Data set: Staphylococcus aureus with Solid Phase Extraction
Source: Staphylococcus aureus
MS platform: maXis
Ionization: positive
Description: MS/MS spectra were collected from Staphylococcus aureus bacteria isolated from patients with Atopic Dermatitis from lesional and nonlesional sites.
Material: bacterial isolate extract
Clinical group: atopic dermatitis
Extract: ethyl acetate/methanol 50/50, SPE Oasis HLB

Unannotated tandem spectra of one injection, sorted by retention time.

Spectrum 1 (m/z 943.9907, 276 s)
> 111.0482=7
> 163.1462=7
> 271.0320=8
> 439.3533=7
> 440.3455=9
> 496.7488=7
> 504.7404=12
> 819.6571=7
> 917.8706=7
> 943.9946=100

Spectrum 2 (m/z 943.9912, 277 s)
> 159.0278=12
> 246.8636=11
> 284.1175=13
> 325.2208=11
> 487.2196=10
> 549.1646=9
> 618.9980=12
> 841.0492=8
> 940.3044=12
> 943.9968=100

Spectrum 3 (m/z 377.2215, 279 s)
> 133.0626=10
> 159.1394=10
> 177.0171=9
> 186.9224=7
> 313.1991=16
> 331.2150=8
> 337.1953=4
> 345.9934=13
> 371.9939=6
> 377.2170=100

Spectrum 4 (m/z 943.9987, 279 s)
> 174.0970=100
> 245.1389=44
> 258.1299=60
> 323.0568=47
> 339.1950=44
> 464.2732=58
> 535.2385=51
> 575.8963=53
> 602.1078=37
> 819.1411=38

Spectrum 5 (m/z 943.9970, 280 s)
> 326.1735=7
> 436.8962=10
> 493.2920=6
> 527.2711=11
> 618.3929=5
> 739.9356=13
> 883.3967=10
> 901.9574=8
> 925.9235=7
> 943.9890=100

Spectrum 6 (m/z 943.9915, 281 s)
> 202.1228=16
> 257.2231=19
> 323.2767=21
> 339.1006=16
> 441.3725=17
> 470.1189=16
> 485.1579=16
> 759.0641=17
> 866.9821=14
> 943.9828=100

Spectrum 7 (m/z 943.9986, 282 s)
> 187.1443=32
> 189.1645=41
> 191.1779=46
> 203.1801=27
> 365.2018=29
> 423.3640=90
> 424.3553=47
> 441.3693=100
> 599.3994=30
> 635.4086=75

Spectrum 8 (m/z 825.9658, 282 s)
> 243.8850=10
> 321.9167=9
> 357.1660=10
> 468.1130=11
> 471.9207=10
> 472.9492=11
> 583.9358=9
> 693.9545=9
> 784.9766=10
> 825.9632=100

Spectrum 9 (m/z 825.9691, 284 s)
> 149.9482=11
> 263.9044=21
> 370.1138=10
> 377.2187=11
> 407.0012=11
> 467.9260=11
> 471.9315=13
> 583.6845=11
> 694.9409=11
> 825.9617=100

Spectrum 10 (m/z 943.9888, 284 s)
> 175.1505=76
> 187.1472=65
> 212.8905=80
> 339.0897=84
> 340.0819=83
> 423.3547=84
> 424.3667=95
> 442.3879=100
> 545.0234=75
> 599.3795=67

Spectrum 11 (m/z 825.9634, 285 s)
> 247.8825=8
> 253.9408=9
> 263.9018=23
> 272.8580=9
> 337.8967=8
> 543.9575=11
> 581.9357=9
> 693.9529=10
> 824.2180=8
> 825.9659=100

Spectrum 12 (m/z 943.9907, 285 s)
> 97.0299=10
> 187.0226=11
> 213.0970=7
> 246.8670=8
> 253.1471=10
> 309.1215=7
> 521.2394=8
> 773.0966=8
> 927.7724=6
> 943.9993=100

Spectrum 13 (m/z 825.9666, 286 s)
> 120.0778=12
> 173.0844=15
> 263.9047=13
> 266.8923=16
> 337.9030=12
> 355.9162=12
> 402.9695=15
> 469.9184=12
> 581.9313=13
> 825.9677=100

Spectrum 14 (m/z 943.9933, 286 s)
> 205.1087=10
> 213.1059=6
> 247.1999=5
> 415.2077=5
> 423.3628=7
> 490.7699=5
> 717.0086=5
> 789.9681=6
> 918.7864=7
> 943.9872=100

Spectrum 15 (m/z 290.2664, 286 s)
> 175.0918=16
> 211.1223=23
> 227.1661=22
> 231.9842=5
> 242.2396=17
> 243.2542=27
> 271.0620=21
> 271.1055=5
> 275.2640=13
> 290.2706=100

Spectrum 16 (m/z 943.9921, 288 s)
> 155.0714=18
> 312.1353=6
> 313.1564=7
> 337.8757=8
> 404.9368=6
> 423.0992=5
> 688.8484=9
> 794.2873=7
> 899.2208=6
> 943.9879=100

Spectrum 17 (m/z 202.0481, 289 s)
> 106.0456=7
> 160.9616=14
> 177.9624=4
> 202.0506=100

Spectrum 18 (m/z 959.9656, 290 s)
> 173.0659=22
> 187.0766=19
> 257.1413=18
> 305.1006=16
> 323.0176=14
> 370.9709=13
> 532.7792=14
> 843.2219=14
> 957.9725=31
> 959.9670=100

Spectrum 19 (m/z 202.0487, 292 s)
> 106.0493=20
> 137.9615=14
> 149.9916=19
> 180.0216=3
> 202.0456=100

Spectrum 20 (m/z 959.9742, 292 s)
> 185.0837=13
> 266.1487=16
> 269.9354=24
> 329.1847=14
> 480.9702=25
> 562.6182=13
> 565.9724=16
> 829.3387=16
> 957.9877=41
> 959.9700=100

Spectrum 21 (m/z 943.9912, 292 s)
> 359.7882=4
> 519.2365=9
> 530.0840=8
> 623.9694=9
> 702.4683=9
> 707.3804=5
> 750.3337=5
> 853.3215=9
> 943.9915=100

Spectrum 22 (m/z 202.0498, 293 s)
> 169.0091=11
> 177.9511=11
> 187.8519=15
> 202.0500=100

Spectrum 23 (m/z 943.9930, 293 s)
> 201.0674=11
> 287.0392=6
> 321.2083=6
> 335.0714=8
> 558.2559=6
> 563.0353=6
> 648.1968=6
> 795.4459=7
> 881.9731=6
> 943.9936=100

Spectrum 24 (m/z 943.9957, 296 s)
> 102.0552=8
> 155.0723=8
> 213.1197=12
> 282.3070=8
> 290.0381=8
> 483.2627=9
> 527.7933=9
> 607.2141=7
> 650.0132=6
> 943.9901=100

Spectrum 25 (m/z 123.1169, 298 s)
> 122.0577=26
> 123.0426=12
> 123.1152=100

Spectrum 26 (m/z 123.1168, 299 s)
> 113.9610=14
> 114.6655=10
> 123.1189=100

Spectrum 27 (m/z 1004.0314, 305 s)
> 238.1555=10
> 245.0830=12
> 341.1477=10
> 355.3163=10
> 397.0169=8
> 586.2711=10
> 717.9052=8
> 943.9781=100
> 945.0156=23
> 958.2286=11

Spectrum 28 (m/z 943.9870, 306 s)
> 121.0351=10
> 205.1019=17
> 218.0791=10
> 251.1454=10
> 272.9108=11
> 441.1181=10
> 565.3689=9
> 658.8767=11
> 829.8943=12
> 943.9947=100

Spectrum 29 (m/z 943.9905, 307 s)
> 228.8155=7
> 324.1744=5
> 359.2052=8
> 521.1154=6
> 659.0090=9
> 662.8785=9
> 673.1568=7
> 848.1572=6
> 926.4074=5
> 943.9921=100

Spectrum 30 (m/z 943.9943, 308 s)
> 164.9218=13
> 245.8822=8
> 375.7818=11
> 408.9543=10
> 422.8977=7
> 426.9864=9
> 627.9899=10
> 713.0914=7
> 859.9960=7
> 943.9893=100

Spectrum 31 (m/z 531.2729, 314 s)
> 91.0542=20
> 113.0550=17
> 118.0838=22
> 119.0857=100
> 135.0805=19
> 263.1317=35
> 307.1096=25
> 398.1963=25
> 437.1882=19
> 531.2697=43

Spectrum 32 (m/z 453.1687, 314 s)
> 359.2481=6
> 373.1030=13
> 379.0697=7
> 392.9435=10
> 395.0114=8
> 413.2642=10
> 414.2862=10
> 450.3015=11
> 451.2306=9
> 453.1692=100

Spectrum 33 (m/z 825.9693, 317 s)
> 245.8902=15
> 266.8942=8
> 312.8939=7
> 357.9129=11
> 358.8899=8
> 413.2489=8
> 437.1893=8
> 581.9501=10
> 693.9442=11
> 825.9719=100

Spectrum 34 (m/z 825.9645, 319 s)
> 220.9383=14
> 263.9068=18
> 278.1347=19
> 357.9114=20
> 438.1975=18
> 484.9307=15
> 581.9335=21
> 632.0682=25
> 693.9363=24
> 825.9534=100

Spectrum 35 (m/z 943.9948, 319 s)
> 134.0409=10
> 337.2101=5
> 341.1165=7
> 437.1916=7
> 459.2067=9
> 521.1458=6
> 649.0930=5
> 767.3663=5
> 931.0847=7
> 943.9883=100

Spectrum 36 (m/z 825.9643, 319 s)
> 226.9364=9
> 245.8950=13
> 247.9367=10
> 296.0906=10
> 340.9263=10
> 362.8736=12
> 373.0699=10
> 437.1989=10
> 693.9356=10
> 825.9611=100

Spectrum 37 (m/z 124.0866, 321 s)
> 123.0797=16
> 124.0435=16
> 124.0877=100
> 124.3564=4

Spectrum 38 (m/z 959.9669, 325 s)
> 155.0733=23
> 233.1143=16
> 272.9315=15
> 385.1409=20
> 467.1232=14
> 631.0428=20
> 671.9469=15
> 825.9744=23
> 957.9265=17
> 959.9666=100

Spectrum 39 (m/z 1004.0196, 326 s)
> 190.9648=24
> 336.2509=15
> 341.1169=15
> 448.8460=15
> 707.1498=17
> 769.4982=16
> 943.9879=100
> 944.0729=19
> 944.9822=26
> 946.0007=21

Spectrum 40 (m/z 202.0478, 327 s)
> 109.1015=8
> 130.0092=13
> 187.0985=14
> 202.0500=100

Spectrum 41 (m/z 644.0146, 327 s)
> 145.0536=17
> 244.2298=13
> 252.8621=11
> 299.2595=39
> 300.2616=21
> 317.2687=100
> 318.2621=23
> 322.8806=13
> 578.9312=14
> 625.0052=13

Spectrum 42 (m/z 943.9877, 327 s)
> 329.0113=6
> 451.2142=10
> 493.2623=9
> 538.9208=10
> 562.9849=11
> 634.8109=5
> 664.3346=6
> 765.4933=9
> 941.0125=7
> 943.9861=100

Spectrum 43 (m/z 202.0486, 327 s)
> 87.0285=14
> 115.9996=15
> 161.9623=13
> 177.9774=10
> 178.9875=15
> 202.0499=100

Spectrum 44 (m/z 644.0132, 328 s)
> 84.0364=16
> 145.0500=16
> 151.1498=15
> 163.0573=34
> 200.2452=15
> 207.2108=17
> 299.2590=64
> 317.2767=100
> 318.2345=16
> 318.2655=21

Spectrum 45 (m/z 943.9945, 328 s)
> 278.8582=6
> 322.8941=7
> 328.0426=7
> 390.7860=6
> 403.1836=8
> 711.1874=8
> 739.4323=6
> 742.9459=5
> 883.7452=10
> 943.9879=100

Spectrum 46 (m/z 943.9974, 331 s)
> 207.0057=70
> 261.1370=56
> 345.0766=92
> 502.6999=60
> 518.8814=67
> 572.9742=57
> 706.6056=100
> 858.2731=70
> 858.9404=59
> 929.4500=73

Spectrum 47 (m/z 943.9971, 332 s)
> 291.0681=14
> 532.1621=13
> 618.7947=13
> 703.0466=15
> 758.9371=14
> 781.1672=11
> 790.0117=14
> 897.0812=14
> 906.0622=12
> 943.9900=100

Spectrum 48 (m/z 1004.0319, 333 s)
> 182.1228=14
> 220.0703=14
> 359.1294=14
> 474.1569=18
> 490.1552=11
> 641.8607=13
> 943.9064=14
> 943.9883=100
> 944.9909=53
> 963.0464=11

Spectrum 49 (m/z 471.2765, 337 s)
> 155.0053=5
> 257.0901=10
> 299.2613=100
> 300.2363=12
> 300.2673=9
> 301.2790=8
> 301.8332=5
> 435.2298=15
> 437.2715=9
> 453.2538=12

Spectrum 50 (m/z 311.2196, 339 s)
> 199.9581=25
> 253.0188=4
> 285.1490=19
> 294.2560=17
> 295.2238=13
> 309.2441=11
> 311.2154=100

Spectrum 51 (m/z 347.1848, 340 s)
> 233.1455=5
> 276.8826=10
> 326.0235=17
> 331.2092=17
> 337.1770=5
> 347.1820=100

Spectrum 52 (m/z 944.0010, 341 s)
> 164.9264=12
> 454.8114=8
> 655.9847=6
> 714.2254=5
> 744.1054=9
> 822.8607=6
> 833.1171=7
> 885.4094=9
> 941.1942=11
> 943.9987=100

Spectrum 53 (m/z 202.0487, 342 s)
> 80.9452=12
> 161.0975=13
> 177.9683=8
> 178.9602=13
> 186.9328=5
> 202.0468=100

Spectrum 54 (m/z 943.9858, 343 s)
> 316.9131=11
> 442.7980=10
> 607.6284=10
> 619.4286=15
> 637.2909=11
> 637.7830=6
> 650.0996=7
> 881.0560=6
> 921.9818=6
> 943.9868=100

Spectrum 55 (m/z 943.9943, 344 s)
> 183.0952=6
> 205.1008=8
> 278.9359=10
> 331.9296=11
> 339.2197=10
> 342.9868=7
> 513.0816=10
> 786.7308=8
> 909.8910=6
> 944.0046=100

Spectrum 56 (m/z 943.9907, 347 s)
> 154.9835=5
> 328.8843=6
> 463.1857=7
> 494.7461=6
> 525.2420=5
> 655.1604=5
> 744.9984=4
> 868.9619=7
> 926.3569=6
> 943.9837=100

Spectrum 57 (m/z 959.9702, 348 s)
> 233.1229=19
> 329.0856=24
> 351.0716=15
> 480.4784=26
> 553.6916=15
> 809.3168=16
> 825.9541=12
> 957.9680=23
> 958.0086=19
> 959.9649=100

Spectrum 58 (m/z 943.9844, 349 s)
> 80.9437=7
> 263.1335=15
> 355.9867=8
> 575.0168=7
> 656.3162=8
> 764.9061=5
> 777.0067=8
> 793.7138=15
> 881.2302=5
> 943.9852=100

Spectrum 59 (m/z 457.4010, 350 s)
> 116.0645=8
> 117.0720=8
> 140.9299=4
> 158.0789=12
> 172.0875=6
> 265.2477=9
> 380.3116=6
> 385.8179=5
> 398.3326=5
> 457.4038=100

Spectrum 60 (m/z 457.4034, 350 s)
> 175.1312=7
> 331.0146=6
> 381.3255=6
> 398.1783=7
> 398.3223=16
> 417.1239=9
> 457.4029=100

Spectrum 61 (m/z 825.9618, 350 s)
> 246.8833=14
> 261.9057=15
> 266.8830=14
> 335.8759=14
> 469.9204=13
> 583.9344=14
> 676.9393=13
> 693.9565=13
> 771.9550=12
> 825.9700=100

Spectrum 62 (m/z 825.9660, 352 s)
> 246.9144=25
> 264.9689=21
> 265.9033=35
> 342.9217=30
> 402.7752=23
> 471.9217=30
> 581.9338=33
> 693.9293=21
> 693.9630=23
> 825.9649=100

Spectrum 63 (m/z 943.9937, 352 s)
> 112.0533=10
> 247.0869=14
> 443.1366=9
> 468.1682=7
> 629.1863=9
> 754.8642=7
> 854.1060=13
> 858.3106=13
> 897.0557=12
> 943.9906=100

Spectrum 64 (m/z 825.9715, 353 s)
> 191.9503=11
> 201.9243=15
> 245.8974=16
> 249.8621=11
> 329.9734=10
> 449.9052=11
> 581.5779=12
> 695.9534=13
> 824.4045=12
> 825.9689=100

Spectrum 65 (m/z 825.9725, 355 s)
> 265.9460=43
> 274.9243=36
> 287.9982=45
> 317.9372=41
> 337.8966=81
> 457.9629=47
> 500.1310=36
> 559.9217=36
> 581.9536=47
> 583.9380=100

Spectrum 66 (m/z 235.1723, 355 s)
> 179.1150=100
> 211.9103=77

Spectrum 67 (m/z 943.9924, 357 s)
> 133.9724=7
> 176.0625=11
> 315.1997=10
> 333.1616=8
> 391.1425=10
> 408.7566=13
> 726.9664=8
> 731.0298=6
> 897.9858=6
> 943.9950=100

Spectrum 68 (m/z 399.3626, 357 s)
> 156.9856=9
> 158.0772=8
> 160.0883=9
> 300.1707=12
> 336.3340=9
> 397.2258=8
> 399.3617=100

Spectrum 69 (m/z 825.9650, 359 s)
> 243.9016=12
> 355.9005=10
> 469.9437=18
> 582.9113=14
> 693.9628=18
> 739.4594=9
> 757.2957=10
> 767.6304=10
> 770.2459=10
> 825.9678=100

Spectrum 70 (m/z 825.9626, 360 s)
> 201.0847=16
> 243.8948=28
> 247.8785=16
> 263.9032=41
> 265.8945=15
> 327.2891=22
> 337.9097=20
> 438.1253=16
> 469.8952=22
> 825.9554=100

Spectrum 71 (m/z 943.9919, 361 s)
> 249.1144=11
> 315.2013=12
> 372.1583=13
> 466.8094=10
> 566.7765=9
> 862.8697=9
> 884.8829=8
> 902.0109=6
> 939.9357=10
> 943.9817=100

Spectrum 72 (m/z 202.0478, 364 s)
> 129.9660=11
> 137.9654=8
> 185.0997=14
> 202.0481=100

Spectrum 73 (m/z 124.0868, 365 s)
> 78.0400=12
> 124.0891=100

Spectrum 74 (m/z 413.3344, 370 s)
> 119.0851=97
> 125.0832=81
> 129.1034=77
> 171.1082=77
> 189.1254=100
> 190.1276=56
> 219.1020=70
> 241.1566=100
> 281.0465=77
> 397.1265=58

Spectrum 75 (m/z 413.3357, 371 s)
> 154.0868=33
> 189.1227=55
> 278.1440=23
> 278.9027=29
> 296.9186=33
> 308.2976=100
> 309.2903=35
> 325.2272=43
> 352.2583=22
> 366.8556=35

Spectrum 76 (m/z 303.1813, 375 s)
> 121.0169=35
> 156.0257=13
> 221.0856=26
> 237.0798=18
> 239.0936=20
> 257.1355=16
> 260.9702=18
> 282.9359=17
> 287.1707=14
> 303.1813=100

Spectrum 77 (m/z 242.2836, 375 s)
> 205.1271=3
> 242.2854=100

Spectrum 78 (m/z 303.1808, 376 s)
> 101.0637=20
> 149.0845=18
> 172.0087=21
> 244.9034=9
> 299.0730=12
> 301.1423=64
> 303.1833=100

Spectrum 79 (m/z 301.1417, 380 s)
> 300.0567=9
> 300.0950=6
> 301.1400=100

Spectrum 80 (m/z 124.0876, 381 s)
> 123.0917=11
> 124.0386=36
> 124.0883=100

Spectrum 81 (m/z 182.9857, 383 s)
> 113.9608=13
> 124.0345=20
> 142.9634=17
> 159.9687=100
> 177.9809=31

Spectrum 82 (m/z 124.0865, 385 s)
> 86.8216=5
> 124.0874=100

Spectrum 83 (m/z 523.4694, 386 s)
> 109.1033=46
> 253.1321=21
> 321.9266=20
> 322.8803=15
> 342.2291=10
> 461.2170=17
> 469.2116=21
> 517.9380=17
> 521.3398=14
> 523.4648=100

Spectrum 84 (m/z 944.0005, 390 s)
> 256.9585=10
> 324.8911=3
> 660.8228=5
> 722.0490=5
> 739.4263=10
> 740.4671=5
> 799.0660=9
> 943.9920=100

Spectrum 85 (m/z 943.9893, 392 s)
> 186.8794=10
> 198.9732=16
> 385.1460=19
> 434.8374=13
> 521.8521=11
> 642.9897=11
> 739.4373=16
> 777.8085=16
> 905.0546=10
> 943.9954=100

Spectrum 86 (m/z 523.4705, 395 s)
> 208.2154=14
> 247.9274=15
> 294.8530=21
> 336.2242=15
> 337.0909=13
> 436.8421=11
> 507.4825=19
> 521.2663=17
> 523.4683=100

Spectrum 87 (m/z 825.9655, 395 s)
> 99.0816=11
> 247.8807=11
> 261.8833=12
> 263.9116=12
> 458.1622=14
> 471.9246=14
> 531.9434=10
> 570.2554=14
> 693.9337=15
> 825.9681=100

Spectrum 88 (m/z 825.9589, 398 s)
> 120.9855=16
> 247.8863=22
> 265.8912=19
> 297.9393=19
> 343.2176=16
> 411.9424=10
> 430.1250=13
> 694.9482=10
> 788.4835=13
> 825.9673=100

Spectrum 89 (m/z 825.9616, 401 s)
> 245.8900=58
> 319.9377=19
> 337.9068=18
> 348.9308=16
> 350.9780=16
> 358.8970=15
> 381.0634=16
> 469.9295=17
> 524.4808=19
> 825.9673=100

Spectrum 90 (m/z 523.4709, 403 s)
> 93.0687=15
> 109.1034=16
> 125.1317=11
> 453.1922=10
> 463.3194=3
> 475.9623=4
> 521.9406=6
> 523.4737=100

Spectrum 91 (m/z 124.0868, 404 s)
> 123.0927=19
> 123.9492=4
> 124.0355=49
> 124.0849=100

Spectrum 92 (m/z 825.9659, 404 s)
> 229.9438=11
> 259.9323=12
> 266.8758=13
> 288.0094=14
> 359.9570=12
> 423.1129=15
> 470.2588=11
> 581.9274=11
> 740.4730=14
> 825.9669=100

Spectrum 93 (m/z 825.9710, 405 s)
> 175.1411=18
> 258.8391=18
> 275.8718=14
> 322.9463=15
> 337.8953=17
> 345.9690=17
> 581.9261=22
> 739.4344=15
> 806.7664=15
> 825.9728=100

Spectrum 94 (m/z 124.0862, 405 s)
> 123.0893=22
> 124.0890=100

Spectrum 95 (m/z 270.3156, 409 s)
> 270.2446=9
> 270.2746=16
> 270.3142=100
> 270.5288=3

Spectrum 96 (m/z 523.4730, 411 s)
> 95.0856=14
> 97.1036=22
> 109.0981=7
> 125.1366=11
> 181.0726=7
> 181.1019=8
> 337.0972=7
> 450.9882=8
> 498.4952=8
> 523.4716=100

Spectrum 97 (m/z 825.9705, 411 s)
> 225.9340=17
> 245.8943=30
> 250.9379=39
> 261.9062=18
> 265.9004=18
> 266.8913=23
> 319.9364=18
> 359.9308=17
> 693.9533=37
> 825.9670=100

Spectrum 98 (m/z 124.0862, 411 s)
> 123.0700=12
> 123.0946=18
> 124.0370=18
> 124.0863=100

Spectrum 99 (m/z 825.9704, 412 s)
> 244.9556=56
> 256.9567=60
> 274.9427=97
> 337.9063=100
> 469.8898=68
> 469.9225=68
> 539.1952=61
> 581.9367=58
> 625.2511=68
> 693.9393=71

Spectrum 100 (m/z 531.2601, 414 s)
> 297.2114=7
> 319.1053=10
> 334.7365=9
> 375.1823=12
> 431.2424=9
> 478.9322=6
> 487.2924=12
> 488.9390=6
> 515.2420=6
> 531.2610=100
